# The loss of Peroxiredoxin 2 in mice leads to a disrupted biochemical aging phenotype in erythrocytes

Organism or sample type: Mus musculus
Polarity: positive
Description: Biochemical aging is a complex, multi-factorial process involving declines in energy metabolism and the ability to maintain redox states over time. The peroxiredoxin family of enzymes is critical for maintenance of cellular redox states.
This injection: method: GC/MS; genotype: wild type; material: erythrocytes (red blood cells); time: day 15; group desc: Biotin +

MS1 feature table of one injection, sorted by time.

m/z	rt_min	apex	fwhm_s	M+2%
345.1	17.52	6.3e4	2	-
132.4	17.52	9.3e4	5	-
205.8	17.53	1.7e5	4	-
342.5	17.53	8.4e4	2	-
356.1	17.53	7.7e4	2	-
192.1	17.53	1.2e5	1	-
250.1	17.54	7.5e4	3	-
222.2	17.54	6.3e4	4	-
96.9	17.56	7.8e4	2	-
399.1	17.56	7.2e4	2	-
428.3	17.56	6.4e4	2	-
132.0	17.56	6.3e4	2	-
114.8	17.56	8.8e4	3	-
339.9	17.56	8.7e4	2	-
417.0	17.58	7.2e4	2	-
280.2	17.58	1.2e5	5	-
266.4	17.58	1.1e5	1	-
269.1	17.58	6.5e4	3	-
339.0	17.58	6.1e4	3	-
251.0	17.58	8.3e4	1	-
205.3	17.59	1.7e5	6	-
148.1	17.59	1.1e5	3	-
355.1	17.60	2.0e5	8	-
279.5	17.60	6.3e4	8	-
401.1	17.60	6.1e4	2	-
146.1	17.61	8.9e4	5	-
284.1	17.61	6.9e4	2	-
220.3	17.61	7.0e4	1	-
210.0	17.61	7.9e4	2	-
249.1	17.62	1.1e5	7	-
219.1	17.62	8.3e4	2	-
95.3	17.62	6.1e4	2	-
72.3	17.63	1.7e5	3	-
415.1	17.63	9.6e4	5	-
115.1	17.63	6.1e4	2	-
119.1	17.64	7.3e4	3	-
266.1	17.64	7.4e4	2	-
343.1	17.65	1.2e5	3	-
356.1	17.65	8.2e4	1	-
268.9	17.65	7.9e4	3	-
